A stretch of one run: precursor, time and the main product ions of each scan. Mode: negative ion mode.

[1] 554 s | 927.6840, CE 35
#mass/charge  Int.
799.668  79
624.275  71
535.294  74
436.092  68
402.006  66
255.229  71
185.224  58
150.824  48
125.026  43
112.985  100
95.110  35

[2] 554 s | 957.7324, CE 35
#mass/charge  Int.
911.647  100
821.586  63
812.263  29
779.540  88
756.763  33
477.808  26
476.031  33
369.382  30
305.235  28
281.247  53
255.231  71
158.819  23
152.907  22
123.100  19
100.953  15

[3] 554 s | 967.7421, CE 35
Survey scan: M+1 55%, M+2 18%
#mass/charge  Int.
849.597  9
844.170  11
575.351  9
565.386  9
488.846  10
378.739  9
327.215  19
315.233  8
282.251  22
281.247  100
268.808  9
256.235  21
255.231  100
209.117  17
179.107  7
171.102  8
155.107  22
137.097  11
121.928  5
116.059  6

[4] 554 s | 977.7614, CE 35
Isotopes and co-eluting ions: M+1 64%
#mass/charge  Int.
964.613  25
876.308  22
835.867  21
824.411  22
743.101  20
571.006  20
466.844  22
281.247  100
274.759  22
261.253  19
205.065  17
203.770  20
202.796  19
175.206  20
161.814  19
135.148  16
120.111  14
113.138  13
108.957  12
102.999  12

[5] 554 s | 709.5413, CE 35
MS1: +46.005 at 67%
#mass/charge  Int.
681.049  100
583.208  94
496.711  90
383.746  76
294.675  89
244.818  84
207.910  76
197.955  93
180.930  83
167.950  91
131.029  76
120.896  81
95.993  71

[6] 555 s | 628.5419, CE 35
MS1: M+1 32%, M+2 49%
#mass/charge  Int.
576.564  100
445.455  93
338.057  88
79.019  87

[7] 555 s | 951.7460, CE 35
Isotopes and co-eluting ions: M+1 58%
#mass/charge  Int.
874.394  46
819.768  38
762.390  38
359.746  46
347.975  48
326.399  39
281.247  100
255.232  67
213.988  34
178.092  36
173.036  35
115.852  27
113.049  23
113.015  25
107.929  22
107.028  23
106.005  21
102.053  22
99.937  23

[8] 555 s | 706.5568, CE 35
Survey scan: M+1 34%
#mass/charge  Int.
667.901  21
347.946  20
279.086  21
256.953  18
138.109  18
118.918  18
112.986  100

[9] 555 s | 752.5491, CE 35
#mass/charge  Int.
706.498  100
643.040  33
600.369  33
393.214  35
340.864  30
269.100  33
244.763  30
220.876  27
219.168  33
193.101  26
161.870  27
158.975  89
115.920  30
100.933  75

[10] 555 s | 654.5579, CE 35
#mass/charge  Int.
592.750  96
320.220  95
166.867  75
104.105  71
97.100  70
86.023  100

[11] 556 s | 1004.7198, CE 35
#mass/charge  Int.
958.718  100
927.591  10
913.744  14
868.601  13
824.577  11
447.663  9
393.450  9
356.991  14
349.319  9
281.247  36
194.841  9
189.958  8
161.201  7
152.815  7
116.063  5

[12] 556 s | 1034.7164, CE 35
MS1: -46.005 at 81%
#mass/charge  Int.
907.721  47
226.865  35
219.800  43
145.161  39
112.985  100
112.950  20
108.968  25

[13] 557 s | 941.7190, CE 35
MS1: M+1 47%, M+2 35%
#mass/charge  Int.
661.591  73
411.779  79
256.235  100
255.231  97
159.907  73
127.133  54

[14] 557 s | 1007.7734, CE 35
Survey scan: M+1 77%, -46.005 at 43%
#mass/charge  Int.
491.784  11
491.321  10
367.872  11
302.704  10
301.306  12
281.247  100
259.047  11
255.232  20
216.803  10
176.120  8
154.133  7

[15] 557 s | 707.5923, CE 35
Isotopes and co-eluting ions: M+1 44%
#mass/charge  Int.
580.192  19
402.193  21
401.187  19
296.207  23
232.039  19
226.900  19
125.142  18
112.986  100

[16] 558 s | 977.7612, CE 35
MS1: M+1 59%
#mass/charge  Int.
961.768  18
924.492  17
647.903  17
467.074  16
422.689  17
329.174  16
289.238  15
282.116  20
281.247  100
260.296  14
194.025  14
101.998  9

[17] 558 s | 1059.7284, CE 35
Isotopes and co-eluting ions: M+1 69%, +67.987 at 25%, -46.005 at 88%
#mass/charge  Int.
1015.824  55
842.101  36
635.361  30
476.806  31
444.870  32
303.757  32
189.888  30
159.942  23
156.936  28
135.997  21
114.968  18
112.985  100
110.089  19

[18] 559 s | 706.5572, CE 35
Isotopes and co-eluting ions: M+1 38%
#mass/charge  Int.
312.762  12
293.790  14
287.229  12
259.037  14
226.093  13
202.886  11
112.986  100
93.021  12

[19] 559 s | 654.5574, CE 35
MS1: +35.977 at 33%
#mass/charge  Int.
654.555  100
428.669  72
418.091  72
378.825  65
374.394  68
306.166  61
262.258  62
195.822  60
97.875  60

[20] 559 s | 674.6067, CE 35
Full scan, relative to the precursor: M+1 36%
#mass/charge  Int.
554.534  100
470.996  95
271.227  85
266.005  98
207.097  90
184.197  97
152.080  83
147.041  89
114.847  81
85.089  83
80.027  82

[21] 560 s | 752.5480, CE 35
#mass/charge  Int.
706.499  100
645.055  23
284.165  22
158.975  84
149.089  19
115.920  26
110.026  12
100.933  45

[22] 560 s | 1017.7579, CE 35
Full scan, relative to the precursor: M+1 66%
#mass/charge  Int.
678.805  42
620.760  45
525.986  43
457.870  45
450.054  42
364.316  41
284.766  42
281.246  59
236.866  43
148.171  34
112.985  100

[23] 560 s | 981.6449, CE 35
#mass/charge  Int.
953.879  28
935.673  62
841.489  24
785.652  72
674.907  28
450.342  25
415.388  26
400.114  25
330.984  25
281.247  100
255.232  85
146.934  26
114.118  14
112.985  72
98.115  15

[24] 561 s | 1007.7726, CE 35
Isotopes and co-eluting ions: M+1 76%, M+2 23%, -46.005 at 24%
#mass/charge  Int.
836.505  15
835.547  12
526.110  11
408.042  11
310.125  10
281.247  100
259.820  10
255.230  14
200.218  10
132.163  7
103.904  6

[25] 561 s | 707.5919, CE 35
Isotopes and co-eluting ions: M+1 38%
#mass/charge  Int.
599.595  60
514.055  66
345.286  61
146.165  57
135.864  54
112.986  100
99.983  59
84.040  59

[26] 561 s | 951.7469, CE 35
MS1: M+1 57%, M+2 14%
#mass/charge  Int.
751.840  29
466.339  23
428.772  25
395.956  24
288.793  22
281.247  88
255.232  100
171.144  20
131.956  18

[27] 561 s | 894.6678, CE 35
#mass/charge  Int.
786.029  100
767.046  76
697.944  79
368.416  73
267.923  67
237.031  73
229.924  66
224.215  67
215.864  73
180.103  63
173.984  61
124.905  56
102.064  43
95.987  37
95.088  42

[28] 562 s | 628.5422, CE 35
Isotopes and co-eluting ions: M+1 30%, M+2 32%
#mass/charge  Int.
521.956  14
270.817  16
244.808  15
197.689  15
173.411  100
173.401  77
128.413  13
121.453  15
111.460  14
102.650  17
101.732  14
95.224  14
89.858  16
80.270  16
78.480  15

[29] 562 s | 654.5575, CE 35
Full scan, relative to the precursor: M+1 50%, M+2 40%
#mass/charge  Int.
529.399  82
472.118  100
413.026  90
329.242  77
220.043  74
164.806  72

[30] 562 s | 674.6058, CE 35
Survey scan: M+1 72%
#mass/charge  Int.
473.743  8
422.698  9
188.272  8
173.408  100
154.471  7
152.337  8
134.773  8
132.864  7
129.764  8
94.579  8
84.266  8

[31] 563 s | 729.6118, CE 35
#mass/charge  Int.
662.142  7
378.773  6
348.494  7
258.664  6
211.559  6
177.783  7
173.404  100
114.666  7
98.282  6
90.428  6

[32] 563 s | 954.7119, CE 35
#mass/charge  Int.
908.644  100
866.412  7
776.547  23
566.350  6
532.458  5
370.032  6
306.108  5
273.750  5
248.844  4

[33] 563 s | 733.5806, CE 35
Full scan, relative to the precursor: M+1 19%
#mass/charge  Int.
722.711  13
687.576  100
687.432  33
627.519  92
606.980  13
596.332  14
383.411  12
162.203  9
140.125  10
112.985  22
108.951  9
103.052  8
97.104  7
93.900  6

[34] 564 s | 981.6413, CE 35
#mass/charge  Int.
935.668  74
785.648  31
686.755  25
663.789  25
483.964  25
431.299  27
388.410  26
333.855  25
281.247  88
255.231  100
245.099  29
181.069  22
170.005  24
126.117  25
119.095  17
118.951  15
112.985  50
105.989  15

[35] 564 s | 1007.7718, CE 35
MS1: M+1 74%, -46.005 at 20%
#mass/charge  Int.
845.633  11
722.888  11
449.415  11
378.368  12
281.247  100
253.215  11
242.307  11
193.102  9
159.039  8
159.029  9
151.067  8
146.883  9
137.964  9
123.908  7
117.995  8
112.985  16
111.902  6
104.912  6

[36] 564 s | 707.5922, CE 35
#mass/charge  Int.
501.493  77
492.059  77
340.837  70
275.955  100
247.265  69
237.935  73
220.069  73
165.103  74
163.055  68
128.867  88
84.945  67
81.032  78

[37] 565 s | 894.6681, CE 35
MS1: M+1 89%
#mass/charge  Int.
510.224  88
500.128  89
347.934  100
177.954  78
140.175  86
114.970  63
105.141  56

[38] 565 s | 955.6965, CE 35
#mass/charge  Int.
909.646  100
819.578  22
777.540  36
761.502  8
704.055  8
589.109  6
552.882  7
525.856  8
345.955  6
305.724  7
287.155  8
208.799  7
152.874  5
142.031  6
110.120  5

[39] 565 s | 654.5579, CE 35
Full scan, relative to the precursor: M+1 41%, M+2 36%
#mass/charge  Int.
271.702  8
250.450  8
173.405  100
163.545  9
115.416  7
110.285  9
107.527  10
106.257  8
87.059  7

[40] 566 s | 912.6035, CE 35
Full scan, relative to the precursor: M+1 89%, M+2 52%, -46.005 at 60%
#mass/charge  Int.
867.599  100
836.529  6
822.786  6
785.653  9
777.542  29
606.984  6
543.662  6
539.091  5
359.977  6
340.253  5
265.853  6
260.868  5
175.190  4
161.031  5
132.894  5
112.985  5

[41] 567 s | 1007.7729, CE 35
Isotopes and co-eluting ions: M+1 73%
#mass/charge  Int.
943.589  21
823.030  15
747.281  14
640.742  15
482.395  14
306.860  14
281.247  100
253.216  20
163.856  13
155.186  13
130.906  10

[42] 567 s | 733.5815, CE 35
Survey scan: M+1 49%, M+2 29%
#mass/charge  Int.
687.577  100
687.431  34
627.519  75
609.513  13
597.380  21
589.157  12
482.942  11
327.687  12
320.192  10
237.938  12
153.032  9
151.042  10
144.059  9
131.124  7
119.098  9
113.023  8
103.962  7

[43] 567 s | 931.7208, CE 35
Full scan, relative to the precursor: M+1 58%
#mass/charge  Int.
867.596  20
795.560  100
777.551  30
630.493  13
560.595  12
364.293  13
284.998  14
255.233  14
225.838  11
142.928  9
111.970  8
102.870  6
100.923  7

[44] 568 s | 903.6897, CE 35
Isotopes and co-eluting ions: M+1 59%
#mass/charge  Int.
822.167  90
812.770  91
630.152  99
406.066  85
375.693  97
253.216  100
201.242  82
100.113  51
94.054  48

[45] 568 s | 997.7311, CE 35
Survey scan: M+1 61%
#mass/charge  Int.
933.714  46
929.717  13
819.582  86
782.512  12
729.643  12
545.025  11
488.309  12
331.190  36
313.179  22
283.262  12
281.247  100
269.190  21
255.231  13
235.918  10
213.091  24
164.881  10
115.142  8

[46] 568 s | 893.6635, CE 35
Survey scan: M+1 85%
#mass/charge  Int.
646.984  97
505.885  95
487.945  86
481.133  93
439.836  100
173.029  79
167.192  74
163.202  68
112.057  54

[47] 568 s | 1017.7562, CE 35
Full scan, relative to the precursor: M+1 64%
#mass/charge  Int.
853.651  18
605.585  15
478.651  12
434.970  15
401.311  17
344.055  12
283.263  18
281.247  100
255.231  23
235.256  12
198.108  12
170.834  14
163.842  12
138.925  10
112.985  23

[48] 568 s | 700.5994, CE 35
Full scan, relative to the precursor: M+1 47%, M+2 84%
#mass/charge  Int.
654.442  100
522.345  95
347.999  58
244.989  66

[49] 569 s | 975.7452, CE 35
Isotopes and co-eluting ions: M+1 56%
#mass/charge  Int.
911.726  17
770.888  10
698.143  10
539.423  9
539.365  8
499.779  11
472.382  9
399.367  8
371.080  9
353.958  8
343.795  8
282.251  18
281.247  100
255.231  15
188.865  8
173.208  7
127.854  6

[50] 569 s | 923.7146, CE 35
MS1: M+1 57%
#mass/charge  Int.
877.707  69
743.604  68
315.228  57
297.184  52
255.231  100
233.073  51
211.900  47
156.943  51
156.007  47
134.111  34

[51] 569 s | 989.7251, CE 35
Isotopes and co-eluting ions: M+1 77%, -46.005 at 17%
#mass/charge  Int.
943.786  44
925.707  34
432.287  15
284.989  13
281.247  100
256.237  15
255.231  51
242.095  17
231.078  15
224.932  13
203.107  20
185.066  12
168.978  12
163.060  11
161.096  13
159.828  11
151.946  12
124.978  12
109.069  9

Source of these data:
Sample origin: Homo sapiens
Mass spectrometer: Obitrap ID-X Tribrid
Sample: clinical group: deceased body donor; material: tibial bone; time: 2-10 days (fresh, pre-placement); decomposition stage: Fresh; method: HILIC, negative ESI, metabolomics
Title: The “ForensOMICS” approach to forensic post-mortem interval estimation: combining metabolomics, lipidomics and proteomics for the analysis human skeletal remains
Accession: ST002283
